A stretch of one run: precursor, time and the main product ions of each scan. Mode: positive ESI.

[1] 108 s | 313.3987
109.078 418
110.056 706
135.084 432
142.116 397
150.979 310
169.211 336
225.080 291
227.209 292
239.116 396
253.898 288
257.234 484
258.094 226
271.960 252
275.337 650
291.679 381
295.088 462
297.166 246
310.273 999

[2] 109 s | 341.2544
103.052 397
109.049 351
111.084 455
123.011 345
137.022 425
153.991 436
165.170 354
178.085 480
265.121 999
266.133 581
267.835 334
282.253 824
308.023 659
313.201 294
321.116 348
322.936 741
323.217 488
323.929 284

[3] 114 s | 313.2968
109.105 999
136.084 188
138.997 223
157.173 405
159.106 285
165.192 269
172.053 230
192.991 373
228.053 300
231.022 203
237.183 218
239.107 530
243.209 164
268.025 218
269.803 246
288.738 410
295.959 156
297.303 170

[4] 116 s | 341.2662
135.111 220
153.835 247
199.092 235
245.147 205
247.181 284
248.209 347
259.991 286
265.334 351
279.991 207
288.084 243
304.031 278
304.371 248
323.153 999
324.880 293
325.139 325
326.053 260
334.866 347
338.741 231

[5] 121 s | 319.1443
139.072 102
152.060 80
156.074 79
211.013 268
212.079 80
212.225 72
226.084 76
241.122 81
241.959 73
247.066 73
265.035 75
299.232 214
299.974 91
300.231 63
301.036 999
301.964 158
302.229 89
316.835 119

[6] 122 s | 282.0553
107.081 150
121.085 160
137.042 345
149.062 428
165.132 108
177.162 205
185.053 118
191.067 159
211.053 122
223.262 104
240.295 205
244.867 119
245.238 173
246.772 119
247.156 999
263.147 105
263.974 241
265.177 877

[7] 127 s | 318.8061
139.084 82
155.991 219
198.084 82
209.022 121
211.028 347
215.084 82
247.066 103
257.116 76
264.942 106
273.991 148
283.048 305
283.161 85
298.678 105
299.170 763
300.139 329
301.052 999
302.095 247
315.120 101

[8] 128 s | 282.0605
133.108 200
136.129 210
149.158 258
163.183 203
171.022 187
177.114 176
184.233 257
186.866 153
191.099 354
202.084 184
232.099 165
239.209 197
245.219 256
247.121 849
260.897 158
263.235 370
263.966 287
265.150 999

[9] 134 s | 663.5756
333.991 89
494.241 97
495.153 357
496.206 219
510.022 79
551.290 970
552.281 377
578.616 136
592.305 86
598.803 78
599.741 88
600.869 171
607.270 999
608.259 219
608.479 94
612.552 75
618.165 180
643.741 114

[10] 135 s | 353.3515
146.021 195
197.991 385
204.990 261
218.996 191
261.963 261
285.022 270
307.332 665
307.928 246
308.928 208
311.834 541
321.084 317
332.116 193
333.120 289
333.803 246
334.200 443
335.056 999
336.072 548
338.898 225

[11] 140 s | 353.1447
154.084 324
165.116 455
215.006 499
216.022 213
266.022 484
266.837 244
268.897 576
294.272 391
310.178 321
316.048 209
317.715 509
320.920 999
324.028 250
333.899 427
334.242 904
335.050 561
335.286 214
337.027 658

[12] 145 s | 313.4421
111.115 476
123.146 377
139.108 429
168.996 563
190.084 323
201.046 400
211.929 329
219.778 197
227.897 283
239.169 318
242.991 338
255.991 396
257.277 214
267.209 273
282.084 233
284.987 541
294.066 380
295.069 999

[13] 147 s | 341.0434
109.064 400
117.022 461
123.012 355
152.052 277
153.928 376
168.116 367
217.056 401
220.115 256
279.053 481
280.084 269
281.200 764
285.198 679
292.834 999
304.273 273
307.367 223
314.084 258
322.199 436
323.062 591

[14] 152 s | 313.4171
104.084 345
109.091 696
137.056 329
145.080 757
172.178 333
195.116 273
220.054 330
257.205 406
258.240 407
269.803 352
271.053 375
277.147 855
291.116 326
294.037 401
295.072 918
296.087 513
296.927 999
297.218 727

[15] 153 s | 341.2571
137.160 554
150.084 279
177.147 217
178.053 180
197.178 225
255.087 197
284.968 498
292.084 717
294.054 318
297.085 231
314.178 178
320.117 333
321.195 174
322.118 305
323.169 999
324.063 365
331.834 249
336.959 433

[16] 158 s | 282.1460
111.040 200
125.016 158
135.065 135
137.085 370
140.991 150
151.009 142
163.098 400
167.084 179
170.022 143
209.199 186
241.147 147
245.108 220
247.176 999
248.268 195
263.246 226
264.092 189
265.261 539
266.122 163

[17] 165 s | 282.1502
113.084 150
121.012 251
125.145 98
134.147 110
152.942 119
155.991 81
177.093 159
198.053 87
200.991 121
225.991 79
243.959 80
247.243 999
252.898 94
262.089 86
263.126 185
265.209 575
266.019 98
266.740 109

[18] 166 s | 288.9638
121.053 66
126.147 73
147.147 109
175.006 169
191.053 79
198.959 75
204.803 70
211.011 999
213.134 75
225.143 72
227.874 72
241.022 268
245.272 137
253.055 106
266.928 148
269.044 214
270.156 197
271.068 401

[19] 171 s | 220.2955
159.053 107
161.092 533
176.959 154
193.052 35
201.145 50
202.111 999

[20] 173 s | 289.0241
131.085 273
133.990 213
150.084 208
151.084 355
175.202 203
177.094 249
189.067 570
198.192 326
199.056 347
226.022 411
241.035 756
252.147 386
254.116 305
255.053 234
269.003 999
269.205 232
269.953 423
271.130 959

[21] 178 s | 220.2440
161.039 999
178.210 104
191.052 93
194.896 95
200.897 870
202.085 877

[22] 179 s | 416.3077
154.052 170
172.074 117
227.862 65
228.107 184
229.113 67
231.897 65
245.063 999
245.905 73
246.098 146
271.132 73
337.366 65
373.725 97
387.132 140
397.181 255
398.117 267
399.273 75
400.112 196
407.322 72

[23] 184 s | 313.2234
128.991 212
137.145 307
151.085 292
221.096 271
227.071 630
236.991 231
239.115 218
241.209 439
253.093 572
256.053 293
257.054 341
267.152 631
276.107 433
281.125 610
283.306 343
295.202 999
296.053 630
298.116 325

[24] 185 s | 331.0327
152.178 32
169.034 101
197.990 34
240.834 38
255.140 37
269.242 32
285.093 72
292.053 32
294.085 36
296.928 31
303.962 43
313.156 999
313.341 152
314.080 51
314.257 46

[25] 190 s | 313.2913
109.083 180
121.045 178
150.084 133
172.085 120
195.085 193
219.121 335
222.137 181
228.040 208
239.196 290
254.996 138
257.219 782
268.151 175
275.928 160
283.046 264
283.310 193
289.960 127
295.131 999
296.182 134

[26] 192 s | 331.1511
164.897 46
169.055 161
228.053 35
254.073 44
256.125 31
266.939 55
287.178 31
313.287 999
314.266 135

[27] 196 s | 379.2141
123.022 113
136.010 613
171.070 255
174.116 115
185.090 116
190.147 120
194.960 151
197.116 121
248.040 175
268.056 999
289.209 114
295.242 324
305.116 125
309.116 154
334.190 241
346.068 106
360.153 113
362.987 176

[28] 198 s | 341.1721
107.042 97
167.156 105
182.197 594
226.022 104
227.122 258
244.991 108
271.840 97
272.057 178
279.027 110
281.052 228
283.153 96
284.115 111
297.040 176
314.114 245
321.116 194
322.214 999
323.184 320
324.049 347

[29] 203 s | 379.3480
136.058 999
157.146 282
177.076 215
198.255 215
216.960 299
217.991 189
246.038 199
247.951 320
253.198 258
267.990 373
281.992 201
284.148 235
302.998 312
309.298 209
333.287 229
340.929 175
361.074 323
362.112 305

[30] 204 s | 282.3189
121.104 203
135.070 134
137.179 198
142.178 122
149.081 125
153.080 157
163.156 160
177.200 293
193.051 99
205.244 108
209.095 137
246.181 93
247.191 654
251.054 110
263.066 275
263.274 133
265.201 999
266.166 136

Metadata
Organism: Fungi
MS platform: amaZon X
Preparation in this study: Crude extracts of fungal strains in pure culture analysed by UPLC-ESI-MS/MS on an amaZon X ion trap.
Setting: root endosphere isolate
Material: crude extract of pure fungal culture
Method: UPLC-ESI-MS/MS, amaZon X
Study: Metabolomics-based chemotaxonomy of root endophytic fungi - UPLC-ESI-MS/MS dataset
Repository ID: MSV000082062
